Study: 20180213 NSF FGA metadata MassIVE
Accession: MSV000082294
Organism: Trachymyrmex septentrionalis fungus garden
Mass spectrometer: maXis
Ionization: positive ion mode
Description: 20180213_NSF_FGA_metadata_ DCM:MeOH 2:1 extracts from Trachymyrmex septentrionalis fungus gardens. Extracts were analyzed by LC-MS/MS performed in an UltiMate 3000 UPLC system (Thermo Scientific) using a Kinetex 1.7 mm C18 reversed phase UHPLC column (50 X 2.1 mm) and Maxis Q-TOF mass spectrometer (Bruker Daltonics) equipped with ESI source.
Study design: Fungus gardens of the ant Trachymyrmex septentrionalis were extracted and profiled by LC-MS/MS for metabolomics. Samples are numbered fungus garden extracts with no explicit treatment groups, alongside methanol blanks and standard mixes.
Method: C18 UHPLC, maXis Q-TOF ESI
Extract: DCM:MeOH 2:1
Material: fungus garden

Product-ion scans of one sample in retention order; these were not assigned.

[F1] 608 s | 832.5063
# mass,RA
832.510,1000
236.032,214
439.217,141
576.276,129
415.228,124
114.050,95
240.016,94
572.093,86
258.005,75
554.275,69
416.205,68
314.115,66
599.501,66
600.358,64
265.107,63
121.097,62
745.510,62
192.073,60
173.076,59
553.255,59
829.186,59
552.271,59
576.519,59
761.525,58
437.197,57
750.973,57
829.094,56
566.244,55

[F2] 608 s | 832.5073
# mass,RA
832.509,1000
576.261,217
236.034,135
829.595,125
415.212,122
239.999,108
522.997,91
575.535,91
305.687,90
146.983,89
601.510,88
729.012,88
621.489,87
541.013,83
223.962,82
269.009,78
514.685,73
531.290,70
264.237,69
829.775,68
439.224,67
770.551,67
781.810,67
315.099,64
552.293,64
415.176,63
553.265,63
554.275,63

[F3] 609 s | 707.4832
# mass,RA
639.495,1000
705.534,363
640.503,355
286.139,354
434.290,222
322.161,196
463.295,170
245.114,127
337.271,119
574.416,111
253.136,97
593.403,97
350.157,96
332.118,88
173.078,88
307.201,87
345.180,86
462.249,82
447.256,82
288.180,81
351.159,78
590.462,77
197.074,75
462.295,75
242.004,74
650.465,73
261.107,72
704.536,71

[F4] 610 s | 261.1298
# mass,RA
261.130,1000
161.080,198
184.093,123
118.968,120
210.886,117
192.873,111
131.087,105
137.104,105
232.853,74

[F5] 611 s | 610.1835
# mass,RA
355.071,1000
356.068,563
285.007,388
239.091,349
299.062,314
281.052,303
415.036,260
221.083,258
267.002,242
418.998,231
326.976,183
240.091,178
357.067,169
416.036,169
301.053,147
149.042,141
287.010,129
358.069,128
268.002,124
327.967,120
286.010,119
300.054,111
283.035,103
402.976,99
147.065,96
490.065,94
489.064,91
419.985,86

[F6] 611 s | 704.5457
# mass,RA
704.539,1000
434.288,950
322.164,933
286.147,677
304.155,673
276.157,658
350.162,510
245.119,471
462.277,451
574.411,304
639.502,282
190.125,267
435.295,265
592.408,255
591.382,232
305.155,225
546.405,213
547.416,182
287.145,174
323.167,163
226.126,161
258.152,130
335.176,109
388.286,109
303.237,102
352.158,102
181.097,101
204.091,97

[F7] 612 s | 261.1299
# mass,RA
261.129,1000
230.862,135
194.867,108
147.960,96
174.064,94
246.109,81
123.114,79
217.173,67
232.178,52

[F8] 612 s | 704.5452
# mass,RA
322.165,1000
286.143,940
704.542,870
462.282,796
350.160,625
304.153,468
434.282,464
190.121,335
305.153,319
435.291,318
332.147,261
245.122,241
377.318,228
463.294,199
287.145,192
591.382,192
592.442,182
244.128,181
109.066,153
534.209,153
592.407,146
323.171,145
546.399,145
276.158,123
388.284,122
201.127,118
243.976,118
462.241,117

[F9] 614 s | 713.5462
# mass,RA
433.300,1000
434.345,172
434.310,162
376.304,153
117.963,152
695.575,150
443.167,148
161.134,143
142.981,142
241.069,142
573.479,133
239.055,126
711.288,121
600.375,118
119.083,116
547.210,115
604.438,115
711.033,113
411.294,111
693.391,111
711.159,111
433.450,103
657.449,94
435.310,93
672.971,93
519.390,89
598.254,89
304.261,86

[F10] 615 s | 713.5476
# mass,RA
713.540,1000
433.303,639
434.313,230
184.950,180
448.297,176
188.120,158
573.776,158
711.524,158
666.366,156
195.116,149
446.201,139
511.227,125
265.104,122
575.519,122
435.306,112
644.435,108
548.962,106
161.128,104
573.480,104
333.118,98
585.301,98
215.159,96
425.046,96
695.535,96
590.527,95
574.501,93
265.039,89
496.256,89

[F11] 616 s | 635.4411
# mass,RA
635.435,1000
243.134,205
620.419,162
621.424,131
100.109,90
633.359,79
430.278,78
341.321,76
353.132,75
605.410,73
117.958,68
466.792,68
622.428,68
282.042,66
487.405,61
279.863,60
322.871,60
362.339,59
337.275,56
555.964,56
245.081,55
578.378,53
592.448,53
633.450,44
564.346,39
633.144,39
426.933,26

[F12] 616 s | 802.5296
# mass,RA
619.474,1000
743.467,850
621.482,603
146.982,468
620.488,413
295.099,349
183.142,336
639.505,336
193.011,300
632.575,284
800.044,278
613.406,275
520.356,269
692.473,263
204.910,260
492.334,257
195.004,242
245.223,235
272.020,235
543.279,235
599.514,229
162.016,223
430.988,220
599.480,217
348.230,214
518.980,211
677.406,205
743.408,205

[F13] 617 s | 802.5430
# mass,RA
146.980,1000
619.478,456
597.506,319
802.538,255
95.087,251
693.472,223
620.501,166
692.473,163
367.223,139
502.318,139
621.476,132
177.177,127
765.388,124
537.357,119
553.303,109
211.002,106
503.322,106
736.440,98
744.501,98
695.963,97
439.249,93
620.459,93
717.113,93
743.468,93
783.035,93
508.014,91
221.236,88
604.450,87

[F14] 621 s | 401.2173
# mass,RA
353.178,1000
352.680,782
353.676,531
354.184,376
246.088,193
339.976,172
278.076,159
325.651,159
345.167,150
248.072,128
344.659,107
357.988,105
327.078,102
327.191,89
160.979,88
324.650,88
262.045,87
317.135,86
179.983,85
354.680,83
218.035,82
117.069,81
133.974,81
353.094,81
347.165,79
388.140,79
329.982,77
113.962,75

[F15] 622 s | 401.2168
# mass,RA
352.678,1000
353.678,512
353.179,280
246.089,210
117.960,150
354.675,143
358.991,116
399.302,104
116.972,80
325.148,80
339.989,76
345.161,73
361.243,71
324.651,70
201.999,68
119.960,67
249.090,67
297.118,67
167.034,66
354.195,65
133.973,61
291.147,59
191.145,59
362.172,59
115.962,58
272.105,57
321.236,55
192.001,54

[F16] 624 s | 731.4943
# mass,RA
687.440,1000
686.436,651
688.446,223
689.457,58
729.559,53
685.423,47
688.658,46
690.436,45
686.359,41
686.292,39
177.012,37
727.457,37
624.985,35
706.365,34
474.154,33
560.445,32
687.306,32
176.952,31
297.264,31
688.093,31
728.486,29
329.022,28
383.132,26
320.232,26
405.044,26
729.623,26
417.211,25
589.531,25

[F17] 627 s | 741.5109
# mass,RA
741.508,1000
599.508,479
600.503,193
164.008,137
123.115,100
337.275,98
263.240,89
338.280,79
701.438,72
681.230,69
610.308,66
153.125,66
203.221,61
576.501,61
737.500,60
306.275,57
343.204,56
399.353,56
460.298,56
572.395,56
309.132,55
739.109,55
443.225,52
161.133,51
124.013,48
134.094,48
685.453,48
179.144,47

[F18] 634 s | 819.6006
# mass,RA
819.590,1000
817.577,234
707.466,128
736.983,112
681.436,105
707.394,98
411.135,96
785.531,96
529.422,87
655.259,84
525.286,80
251.143,79
661.275,79
815.727,77
571.320,71
685.433,70
456.241,68
705.455,63
734.390,63
640.390,59
409.785,58
697.345,58
593.304,57
808.502,57
615.485,55
815.525,55
731.975,53
530.888,50

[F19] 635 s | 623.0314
# mass,RA
540.004,1000
477.985,398
558.008,314
393.959,213
353.954,196
475.989,170
291.937,160
455.987,140
331.948,126
415.988,122
413.986,117
540.995,90
115.970,76
354.934,75
416.951,75
394.984,73
185.951,72
311.945,67
620.358,64
270.915,62
227.924,61
268.924,60
288.936,58
475.942,58
289.952,57
478.991,57
336.968,56
333.945,56

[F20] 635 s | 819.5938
# mass,RA
819.594,1000
686.438,155
240.096,152
404.969,147
817.613,139
817.573,136
376.948,127
115.963,117
159.008,116
437.220,113
542.283,103
489.021,100
232.060,98
200.976,95
709.506,95
226.946,94
817.352,87
379.128,86
749.461,86
685.432,82
603.506,79
778.964,78
634.500,76
265.144,73
580.338,73
705.354,73
602.527,71
605.548,68

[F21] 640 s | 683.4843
# mass,RA
615.499,1000
616.507,498
615.444,166
669.362,163
681.289,151
635.278,137
299.997,129
429.834,128
385.170,122
229.040,116
337.260,116
447.291,115
304.232,113
485.430,110
283.155,106
648.366,104
313.272,98
591.300,95
253.246,94
417.194,93
681.243,90
543.393,85
645.238,82
683.491,82
465.216,79
547.298,79
336.262,78
591.396,78

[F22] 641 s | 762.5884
# mass,RA
762.588,1000
621.486,355
164.010,344
650.470,280
719.464,251
494.331,179
599.492,161
651.477,134
439.218,124
604.450,120
109.102,110
120.969,110
107.082,105
448.341,101
162.134,100
240.161,98
449.352,98
208.146,97
622.501,97
184.099,96
720.452,96
307.133,92
363.218,84
548.412,84
495.372,82
494.390,80
234.158,78
319.176,78

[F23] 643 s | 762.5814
# mass,RA
762.583,1000
164.008,249
599.505,186
650.462,167
120.969,143
621.469,138
262.145,102
622.470,96
494.343,94
439.305,90
101.075,88
476.338,88
135.130,85
607.477,81
289.125,78
538.456,77
418.258,75
474.328,75
184.082,68
420.271,68
446.199,65
325.221,63
334.118,62
370.423,62
695.294,62
719.523,62
352.159,60
364.888,60

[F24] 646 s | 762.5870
# mass,RA
762.579,1000
621.487,420
164.006,393
650.453,360
120.961,203
651.449,179
600.509,171
288.121,165
408.191,164
538.342,160
494.335,159
184.100,157
426.216,149
362.188,146
599.486,133
720.473,130
530.382,127
606.458,127
622.490,126
576.397,123
719.440,114
651.486,111
492.329,109
109.100,104
539.340,101
605.596,97
650.354,95
661.561,95

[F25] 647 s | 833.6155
# mass,RA
833.610,1000
285.091,381
355.069,344
357.067,320
236.032,257
831.585,252
239.095,190
267.085,188
415.221,155
773.598,155
267.002,149
247.055,139
326.961,136
317.131,131
221.079,116
356.062,110
225.046,108
358.120,108
342.989,107
283.041,104
340.989,103
276.015,97
300.054,96
149.044,95
161.126,90
176.860,90
815.127,90
224.072,89

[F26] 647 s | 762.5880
# mass,RA
762.593,1000
621.495,433
650.473,392
164.008,369
120.964,306
719.458,244
439.220,225
622.462,215
600.524,174
463.257,159
363.221,151
622.503,149
599.500,127
539.349,126
184.076,124
184.883,123
362.207,116
606.473,98
247.121,97
276.133,93
263.017,91
179.100,90
345.207,90
538.331,88
607.453,87
761.033,86
390.261,83
372.162,82

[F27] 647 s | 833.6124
# mass,RA
833.611,1000
355.073,621
831.619,328
166.099,261
267.071,259
281.051,253
236.032,251
661.440,243
285.099,239
324.985,229
831.533,227
415.030,225
402.971,206
239.107,200
201.015,198
441.018,198
159.074,190
578.275,168
415.229,164
554.282,160
267.099,158
684.272,156
721.478,154
351.220,152
479.253,152
503.105,152
577.116,152
223.062,148

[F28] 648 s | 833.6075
# mass,RA
833.609,1000
267.084,470
236.028,288
138.052,239
831.636,224
285.092,221
355.068,207
415.042,182
831.588,173
268.097,161
282.048,154
295.088,145
721.490,145
222.085,134
313.113,132
237.032,128
286.106,123
575.508,123
774.577,123
429.105,118
118.964,115
185.044,114
120.968,112
239.931,110
552.267,103
281.058,97
622.445,96
376.180,93

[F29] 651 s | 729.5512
# mass,RA
729.551,1000
686.451,357
685.468,306
727.872,279
687.454,238
383.045,214
240.185,197
241.068,193
115.967,187
187.009,183
727.496,177
145.091,170
183.000,170
205.122,164
506.003,162
726.652,162
711.544,160
124.037,156
158.944,152
727.434,152
725.579,144
188.141,135
685.350,135
582.971,131
268.998,127
681.368,127
301.022,125
659.031,119

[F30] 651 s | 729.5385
# mass,RA
685.420,1000
686.440,940
373.232,584
706.487,547
537.331,497
216.185,464
726.459,443
97.107,437
337.170,421
660.489,421
493.057,399
661.015,399
618.107,388
167.995,372
173.027,372
527.998,372
727.548,366
523.077,361
686.493,355
127.157,339
376.265,306
595.447,306
541.121,246
319.217,240
575.328,230
519.136,219
447.309,213
599.182,197

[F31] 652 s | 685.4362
# mass,RA
685.436,1000
166.131,221
324.983,198
469.351,198
247.109,172
617.523,166
359.008,160
341.025,147
129.001,138
156.948,134
578.540,125
577.400,119
225.057,117
431.096,115
682.550,113
553.295,111
604.973,109
618.393,106
641.530,106
681.263,104
617.461,102
185.043,100
559.017,64
402.940,55

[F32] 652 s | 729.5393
# mass,RA
729.540,1000
685.437,528
686.443,526
727.973,408
727.475,340
155.102,184
188.999,162
238.902,161
449.302,149
497.272,144
704.481,135
335.220,134
726.986,118
495.273,117
348.286,108
198.086,102
239.131,100
481.156,95
486.964,88
373.269,86
573.318,80
600.261,80
621.449,80
370.982,78
687.438,74
669.610,69
726.685,69
471.134,64

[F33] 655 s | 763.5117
# mass,RA
120.966,1000
599.498,492
164.010,442
621.475,360
719.445,333
761.580,314
760.557,305
458.231,259
600.513,211
145.994,209
259.165,205
600.494,196
420.264,194
123.117,192
135.968,185
623.473,179
760.473,179
622.461,176
117.961,168
721.347,165
426.273,163
650.439,159
101.073,146
319.254,146
599.604,146
413.198,137
462.992,135
380.167,133

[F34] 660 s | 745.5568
# mass,RA
745.558,1000
633.434,374
634.436,131
521.324,75
521.296,58
743.581,53
635.430,43
303.270,36
338.179,35
464.304,35
409.180,34
381.118,30
601.509,29
743.538,27
589.443,25
627.178,25
239.047,25
167.135,24
111.074,23
359.131,23
520.270,23
674.017,21
461.304,21
521.259,21
391.163,20
459.304,20
674.559,19
353.227,19

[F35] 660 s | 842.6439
# mass,RA
842.644,1000
840.633,149
729.526,58
839.712,58
590.227,58
839.365,56
235.105,54
275.203,53
281.101,53
730.532,52
428.982,52
565.233,50
628.503,50
541.149,48
774.434,46
731.509,46
732.501,44
555.236,42
475.161,42
565.064,42
502.221,39
773.047,39
588.491,38
707.166,38
617.330,37
217.122,36
677.083,36
839.654,36

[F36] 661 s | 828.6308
# mass,RA
828.639,1000
391.282,704
207.132,295
378.282,256
441.954,125
193.115,117
531.235,117
136.117,115
373.719,111
392.299,111
151.083,110
392.272,108
217.098,107
610.392,97
463.299,93
604.390,91
769.505,90
598.989,89
165.089,85
341.199,84
465.029,82
433.315,81
237.984,77
619.524,77
674.036,77
194.121,76
393.289,76
800.195,75

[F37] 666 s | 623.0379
# mass,RA
540.002,1000
477.981,290
393.968,242
395.964,229
475.980,221
558.005,220
415.965,199
373.960,126
125.992,115
331.949,114
602.016,110
149.125,100
455.976,100
349.986,95
353.946,95
542.018,91
169.008,87
457.976,87
274.926,85
391.995,82
495.985,77
434.963,74
131.958,73
558.058,72
291.938,71
351.982,71
391.950,69
457.738,69

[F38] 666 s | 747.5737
# mass,RA
747.573,1000
635.451,135
745.555,83
523.330,70
505.310,32
636.453,30
633.442,26
524.335,22
411.198,19
198.975,18
637.460,18
521.305,17
725.135,15
339.167,13
113.964,13
121.099,13
468.322,13
463.379,12
347.177,12
353.228,11
579.542,11
744.520,11
743.530,10
337.228,10
636.404,9
695.156,9
356.719,8
487.264,8

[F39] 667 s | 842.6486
# mass,RA
842.637,1000
840.634,325
242.079,112
419.216,112
717.999,100
501.394,99
114.045,94
238.031,94
782.835,81
190.161,67
285.973,62
708.616,62
731.514,62
451.828,57
730.527,57
776.587,52
839.299,48
713.505,44
554.372,41
243.942,37

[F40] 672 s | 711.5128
# mass,RA
643.538,1000
644.521,784
551.328,410
647.532,208
708.224,170
645.556,166
668.607,131
709.404,131
383.234,119
319.218,115
345.240,109
578.449,107
552.314,85
473.026,81
659.849,73
191.044,71
644.627,65
326.310,63
643.471,59
709.603,55

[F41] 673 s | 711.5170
# mass,RA
643.526,1000
644.534,510
481.151,120
551.332,110
612.496,109
709.176,96
593.684,87
609.430,85
349.042,76
708.179,73
589.524,71
664.473,71
595.472,70
493.162,64
620.439,63
668.559,63
608.388,57
663.443,56
574.999,53
327.219,48
709.628,42
204.985,39
643.409,39

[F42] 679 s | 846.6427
# mass,RA
846.644,1000
281.120,219
786.538,181
844.192,175
195.099,163
734.527,157
379.266,139
473.164,133
669.564,133
782.536,122
735.533,120
752.386,92
518.426,76
736.416,76
604.371,66

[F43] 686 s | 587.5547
# mass,RA
117.962,1000
489.204,973
119.956,794
135.008,741
221.076,714
477.991,598
167.992,562
312.004,518
115.961,491
392.016,464
523.963,428
585.276,393

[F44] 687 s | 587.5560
# mass,RA
117.957,1000
417.946,868
424.160,859
520.507,697
585.285,657
428.439,646
584.276,505
403.205,495
584.401,485
331.294,384
231.024,283
480.971,273

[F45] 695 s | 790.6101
# mass,RA
722.627,1000
723.635,615
724.634,249
420.265,242
722.555,131
340.275,112
722.493,99
421.248,91
600.503,89
607.895,88
184.085,81
723.500,80
531.360,75
727.583,68
346.270,62
741.782,56
788.897,53
489.344,51
518.434,49
725.664,49
545.496,48
673.572,48
239.051,48
723.547,47
576.504,45
734.893,45
736.590,45
339.281,43

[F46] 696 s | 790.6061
# mass,RA
722.626,1000
723.641,360
420.282,172
722.468,102
420.251,97
724.647,93
420.222,83
135.116,78
380.276,71
786.725,70
420.440,68
161.109,65
788.564,59
576.552,58
790.602,56
116.071,53
788.909,53
706.578,48
354.948,47
421.280,47
723.281,45
723.492,37
204.109,34
724.602,31
730.925,31
789.026,30
723.435,28
669.362,26

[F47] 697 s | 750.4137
# mass,RA
709.383,1000
711.375,876
710.387,505
712.351,288
712.399,216
709.113,152
353.226,137
709.243,136
693.342,128
748.482,114
709.476,112
748.551,94
569.224,86
95.082,83
656.326,78
706.967,78
153.035,73
423.274,69
279.191,66
424.254,66
691.487,66
447.017,65
295.173,62
333.118,62
747.735,60
710.289,58
681.249,56
714.481,54

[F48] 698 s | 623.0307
# mass,RA
623.037,1000
540.008,685
393.969,456
477.975,223
455.992,214
476.007,202
331.961,188
478.013,185
242.277,150
269.985,150
269.926,139
265.956,135
559.048,133
537.380,130
373.948,124
369.023,123
247.937,120
311.948,120
537.984,120
620.581,115
574.377,114
245.930,112
477.834,109
415.020,108
539.899,103
246.978,100
620.406,100
415.984,97

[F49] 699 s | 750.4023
# mass,RA
709.387,1000
710.391,495
711.388,386
712.381,160
711.313,71
710.290,45
710.324,32
710.159,30
135.090,27
712.274,22
713.402,21
711.173,20
279.182,19
145.997,19
693.339,17
695.302,17
709.096,17
167.073,17
580.371,16
709.205,16
653.334,16
453.211,15
315.065,15
607.422,13
640.292,13
279.093,13
709.587,13
613.369,12

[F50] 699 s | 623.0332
# mass,RA
623.025,1000
540.007,685
291.935,199
393.964,173
415.982,161
332.952,156
478.002,143
476.012,131
541.010,123
351.951,120
183.983,117
247.924,112
394.945,112
354.924,110
435.972,107
245.946,100
352.957,99
558.019,97
411.970,96
292.924,93
612.409,93
310.941,91
483.129,89
271.936,85
138.129,84
520.012,84
330.997,82
457.981,79

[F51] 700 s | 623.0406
# mass,RA
540.008,1000
477.986,898
558.014,379
541.012,312
208.966,302
414.979,242
393.972,212
455.968,197
115.964,193
415.955,172
476.005,168
226.965,167
291.939,167
373.973,160
333.923,156
434.980,149
479.003,149
353.962,137
180.971,135
231.908,135
290.931,132
125.980,130
167.940,128
287.951,128
394.965,128
418.279,128
619.379,126
227.988,123
